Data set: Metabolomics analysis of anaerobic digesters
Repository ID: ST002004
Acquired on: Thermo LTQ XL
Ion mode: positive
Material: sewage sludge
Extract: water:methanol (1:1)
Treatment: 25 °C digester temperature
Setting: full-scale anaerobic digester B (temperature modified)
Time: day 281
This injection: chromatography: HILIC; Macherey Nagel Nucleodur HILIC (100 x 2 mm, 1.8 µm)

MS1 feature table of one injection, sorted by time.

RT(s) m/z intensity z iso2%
559 219.017 7.2e4 - -
559 286.107 3.8e4 - -
559 112.895 2.3e4 - -
559 289.112 1.6e4 - -
559 363.162 1.0e4 - -
559 370.295 8.6e3 - -
560 118.086 5.5e4 - -
560 104.992 1.5e4 - -
560 665.419 1.3e4 2 -
561 286.120 3.9e4 - -
561 286.106 3.1e4 - -
561 345.213 1.9e4 - -
561 117.113 1.8e4 - -
561 675.884 9.1e3 - -
562 180.978 2.4e4 - -
562 260.044 1.8e4 - -
562 199.180 1.2e4 - -
562 83.060 8.5e3 - -
562 206.992 8.5e3 - -
563 287.036 8.5e4 1 -
563 348.053 1.5e4 - -
563 316.985 1.5e4 - -
563 222.152 1.1e4 - -
563 523.302 1.0e4 - -
563 155.154 8.9e3 - -
564 364.284 1.1e5 1 -
564 189.123 2.8e4 - -
564 223.074 1.8e4 - -
564 112.896 1.7e4 - -
564 256.964 1.2e4 - -
565 165.109 1.4e5 - -
565 423.162 1.9e4 - -
565 124.086 9.4e3 - -
566 60.044 3.7e5 - -
566 219.133 6.9e4 - -
566 304.063 3.0e4 - -
566 256.973 1.7e4 - -
566 237.090 1.3e4 - -
566 286.096 1.3e4 - -
566 146.165 8.9e3 - -
566 384.082 2.4e4 - -
566 320.181 1.9e4 - -
566 345.170 1.6e4 - -
566 240.999 1.3e4 - -
566 306.263 9.8e3 - -
566 165.115 9.4e3 - -
566 643.406 8.6e3 - -
567 164.106 5.0e4 - -
567 120.966 4.8e4 - -
567 286.098 2.1e4 - -
567 164.117 2.1e4 - -
567 324.992 1.8e4 - -
567 158.985 1.1e4 - -
568 136.940 1.6e5 - -
568 218.033 3.5e4 - -
568 138.938 1.9e4 - -
568 286.130 1.4e4 - -
569 182.031 1.1e4 - -
569 105.042 1.0e4 - -
570 326.067 4.8e4 - -
570 289.113 1.9e4 - -
570 324.061 1.1e4 - -
570 274.273 9.7e3 - -
570 144.982 8.1e3 - -
571 86.096 1.7e4 - -
571 430.302 1.6e4 - -
571 146.099 8.6e3 - -
572 219.134 9.6e4 1 -
572 145.108 7.0e4 - -
572 164.116 2.0e4 - -
572 467.188 1.6e4 - -
572 164.080 1.3e4 - -
572 305.087 1.1e4 - -
572 201.123 1.1e4 - -
573 325.073 6.1e4 - -
573 274.176 3.4e4 - -
573 268.099 2.4e4 - -
573 204.015 1.5e4 - -
573 687.432 1.1e4 - -
573 414.321 1.1e4 - -
573 253.118 9.3e3 - -
573 430.265 9.3e3 - -
573 220.075 9.1e3 - -
573 60.057 8.7e3 - -
574 362.269 3.7e4 1 -
574 286.099 1.9e4 - -
574 164.119 1.1e4 - -
574 165.109 1.9e5 - -
574 286.127 1.7e4 - -
574 511.214 1.0e4 - -
574 286.183 1.0e4 - -
574 370.295 9.2e3 - -
574 221.073 9.1e3 - -
574 185.128 8.6e3 - -
574 327.069 8.2e3 - -
575 203.139 2.5e5 - -
575 72.080 6.0e4 - -
575 146.094 1.8e4 - -
575 220.133 1.6e4 - -
576 324.062 1.4e4 - -
577 268.103 3.7e4 - -
577 164.119 1.1e4 - -
578 325.072 6.3e4 - -
578 178.125 3.7e4 - -
578 349.084 3.5e4 - -
579 332.058 2.9e5 1 -
579 74.096 1.9e5 - -
579 88.075 1.3e5 - -
579 316.063 2.4e4 - -
579 345.171 1.5e4 - -
579 299.037 1.2e4 - -
579 361.208 1.2e4 - -
579 307.043 1.1e4 - -
579 214.083 9.4e3 - -
579 286.044 8.9e3 - -
580 60.044 3.1e5 - -
580 165.109 2.2e5 - -
580 81.987 3.7e4 - -
580 204.141 2.5e4 - -
580 343.003 2.5e4 - -
580 221.095 2.1e4 - -
580 222.152 1.1e4 - -
581 322.073 6.2e4 - -
581 370.014 3.3e4 - -
581 246.206 2.7e4 - -
581 304.186 1.8e4 - -
581 80.993 1.0e4 - -
581 435.250 1.0e4 - -
581 193.143 1.0e4 - -
582 130.159 1.5e5 - -
582 268.097 3.8e4 - -
582 158.012 2.9e4 - -
582 164.117 1.2e4 - -
582 286.176 8.1e3 - -
583 288.118 2.5e4 - -
583 224.070 3.6e4 - -
584 60.044 3.4e5 - -
584 164.107 6.4e4 - -
584 205.118 1.5e4 - -
584 305.087 1.4e4 - -
584 232.129 1.3e4 - -
584 525.866 1.0e4 - -
585 64.015 2.8e5 - -
585 305.047 9.6e4 - -
585 290.170 1.9e4 - -
585 479.276 1.5e4 - -
585 104.107 1.3e4 - -
585 151.096 1.2e4 - -
585 105.042 1.0e4 - -
585 298.116 9.0e3 - -
586 308.095 2.2e5 1 8
586 123.091 1.6e5 - -
586 260.160 5.4e4 1 -
586 364.091 2.9e4 - -
586 334.053 2.4e4 - -
586 297.991 2.0e4 - -
586 166.113 1.8e4 - -
586 331.197 9.9e3 - -
586 199.180 8.5e3 - -
587 176.139 2.8e5 - -
587 189.123 1.1e5 1 -
587 286.107 4.5e4 - -
587 197.059 3.5e4 - -
587 212.086 3.1e4 - -
587 117.113 1.5e4 - -
587 241.049 1.2e4 - -
587 276.155 8.5e3 - -
587 164.096 8.2e3 - -
588 247.057 7.7e4 - -
588 246.144 2.5e4 - -
588 156.042 1.1e4 - -
588 165.115 1.1e4 - -
588 77.071 9.7e3 - -
589 609.176 3.5e4 1 -
589 345.169 2.2e4 - -
589 593.202 1.3e4 - -
590 165.109 2.7e5 1 -
590 263.178 1.1e5 - -
590 281.189 5.4e4 - -
590 378.979 1.5e4 - -
590 177.142 1.3e4 - -
590 347.192 1.0e4 - -
591 449.216 9.0e4 - -
591 330.151 3.6e4 - -
591 202.155 2.4e4 - -
591 162.112 2.2e4 - -
591 146.094 2.2e4 - -
591 643.085 2.0e4 - -
591 571.220 1.1e4 - -
592 286.107 5.3e4 - -
592 343.023 1.7e4 - -
592 222.112 1.6e4 - -
593 361.121 1.2e4 - -
593 286.131 1.0e4 - -
593 158.985 9.4e3 - -
594 304.063 4.6e4 - -
594 288.117 3.8e4 - -
594 303.048 3.0e4 - -
594 268.082 9.8e3 - -
595 303.083 5.3e4 - -
595 303.051 4.5e4 - -
595 303.042 3.2e4 - -
595 303.096 2.5e4 - -
595 370.295 2.1e4 - -
596 285.973 1.5e4 - -
596 82.096 1.1e4 - -
596 502.374 1.1e4 - -
597 605.127 3.4e5 1 16
597 458.347 1.6e4 - -
597 324.086 1.1e4 - -
597 301.847 1.0e4 - -
597 130.058 9.8e3 - -
598 307.059 2.7e4 - -
598 630.668 2.4e4 - -
598 303.054 4.3e4 - -
599 144.101 1.1e5 - -
599 321.090 3.7e4 - -
599 269.101 1.7e4 - -
599 115.086 1.4e4 - -
600 303.059 2.1e5 - -
600 320.085 8.7e4 - -
600 286.106 5.0e4 - -
600 303.098 2.9e4 - -
600 362.105 1.8e4 - -
601 119.089 2.4e4 - -
601 146.094 2.4e4 - -
601 382.041 1.8e4 - -
601 66.148 1.1e4 - -
601 322.103 1.1e4 - -
602 414.321 2.3e4 - -
602 305.057 2.1e4 - -
602 320.076 2.0e4 - -
602 306.075 1.5e4 - -
603 268.103 9.4e4 - -
603 268.096 5.4e4 - -
603 303.112 1.3e4 - -
604 320.110 2.1e4 - -
604 77.071 1.1e4 - -
604 195.122 9.0e3 - -
605 79.989 2.3e5 - -
605 303.060 1.3e5 - -
605 303.102 2.0e4 - -
605 150.094 1.8e4 - -
605 286.254 1.5e4 - -
605 571.166 1.3e4 - -
605 268.084 8.1e3 - -
606 286.106 5.3e4 - -
606 303.088 3.4e4 - -
606 286.098 2.2e4 - -
606 286.128 2.1e4 - -
606 205.118 8.6e3 - -
606 303.061 1.2e5 - -
606 268.098 3.8e4 - -
606 302.992 2.2e4 - -
606 303.143 2.1e4 - -
606 286.044 1.3e4 - -
606 320.012 9.0e3 - -
607 189.123 6.6e4 - -
607 229.154 3.5e4 - -
607 321.090 1.9e4 - -
608 320.080 1.4e4 - -
609 570.163 6.0e4 - -
609 198.185 2.4e4 - -
609 286.130 1.8e4 - -
609 274.274 8.1e3 - -
610 162.112 2.3e4 - -
610 401.036 1.3e4 - -
611 195.052 8.8e3 - -
611 77.004 8.1e3 - -
612 320.105 2.2e4 - -
612 571.220 1.9e4 - -
612 146.099 1.6e4 - -
612 222.112 1.4e4 - -
612 572.159 1.3e4 - -
612 266.157 1.2e4 - -
612 194.538 1.1e4 - -
613 341.023 3.3e5 - -
613 116.070 3.2e5 - -
613 164.107 7.8e4 - -
613 343.019 3.5e4 - -
613 164.103 3.0e4 - -
613 118.084 9.9e3 - -
614 165.109 2.8e5 - -
614 553.207 2.3e4 - -
614 204.141 1.9e4 - -
614 164.115 4.8e4 - -
614 325.072 4.3e4 - -
614 281.189 4.2e4 - -
614 179.004 3.9e4 - -
614 164.079 2.4e4 - -
614 114.091 1.2e4 - -
614 286.092 1.1e4 - -
615 64.015 2.0e5 - -
615 449.216 1.3e5 1 -
615 288.118 3.6e4 - -
615 165.116 1.7e4 - -
615 207.159 1.4e4 - -
615 166.116 1.1e4 - -
616 263.178 5.3e4 - -
616 164.080 2.1e4 - -
616 164.140 2.1e4 - -
616 418.131 9.8e3 - -
617 165.109 3.2e5 1 4
617 401.177 1.4e5 1 8
617 192.141 7.3e4 - -
617 330.151 3.6e4 - -
617 178.125 3.1e4 - -
617 277.052 2.8e4 - -
617 242.087 2.3e4 - -
617 202.155 1.5e4 - -
617 81.987 1.4e4 - -
618 60.044 3.6e5 - -
618 164.113 1.0e5 - -
618 219.017 4.9e4 - -
618 246.206 3.2e4 - -
618 212.086 2.7e4 - -
618 342.027 2.1e4 - -
618 343.023 1.7e4 - -
618 222.150 1.3e4 - -
618 70.065 1.3e4 - -
618 450.214 1.1e4 - -
618 199.180 9.3e3 - -
619 140.001 6.9e4 - -
619 246.145 2.0e4 - -
619 331.198 1.0e4 - -
619 131.162 9.1e3 - -
620 176.139 1.6e5 1 -
620 286.121 6.8e4 - -
620 286.108 6.4e4 - -
620 136.940 4.3e4 - -
620 286.122 3.5e4 - -
620 218.033 1.8e4 - -
620 317.181 1.7e4 - -
620 305.087 1.6e4 - -
620 286.131 1.5e4 - -
620 119.090 1.3e4 - -
620 300.191 1.2e4 - -
621 286.128 2.1e4 - -
621 286.101 2.0e4 - -
621 286.124 1.8e4 - -
621 226.122 1.8e4 - -
621 378.979 1.5e4 - -
621 384.082 1.2e4 - -
621 451.212 1.2e4 - -
621 123.091 1.4e5 - -
621 609.175 4.8e4 1 -
621 158.996 2.8e4 - -
621 164.117 2.5e4 - -
621 81.988 2.1e4 - -
621 289.113 1.8e4 - -
621 59.061 1.3e4 - -
621 222.152 9.3e3 - -
622 60.044 3.5e5 - -
622 181.028 7.4e4 - -
622 199.039 2.4e4 - -
622 196.952 2.0e4 - -
623 104.992 2.3e5 - -
623 326.068 3.6e4 - -
623 158.012 1.5e4 - -
624 186.994 8.8e4 - -
624 363.005 4.3e4 - -
624 170.128 2.4e4 - -
625 90.055 1.2e5 - -
625 450.649 4.1e4 2 -
625 222.005 2.3e4 - -
625 125.070 8.6e3 - -
626 593.201 2.7e5 1 14
626 165.013 2.4e5 - -
626 180.978 6.4e4 - -
627 347.032 1.7e5 - -
627 140.068 1.2e5 - -
627 419.276 1.9e4 - -
627 463.301 1.8e4 - -
628 134.018 9.0e4 - -
628 277.061 6.2e4 - -
628 240.999 2.5e4 - -
628 114.091 1.5e4 - -
628 160.034 1.4e4 - -
629 216.022 3.1e4 - -
629 62.981 1.8e4 - -
629 391.103 2.8e4 - -
629 451.017 2.7e4 - -
629 413.084 1.9e4 - -
630 369.014 6.6e4 - -
630 499.186 4.1e4 - -
630 381.047 2.6e4 - -
630 122.964 2.2e4 - -
631 299.044 5.9e4 - -
631 298.025 4.8e4 - -
631 90.055 3.5e4 - -
631 164.948 1.8e4 - -
632 529.078 1.2e5 - -
632 65.012 2.9e4 - -
633 80.948 9.8e4 - -
633 543.150 3.3e4 - -
633 521.168 2.9e4 - -
633 460.119 2.7e4 - -
633 146.093 2.4e4 - -
634 447.076 2.8e5 1 -
634 82.026 9.8e4 - -
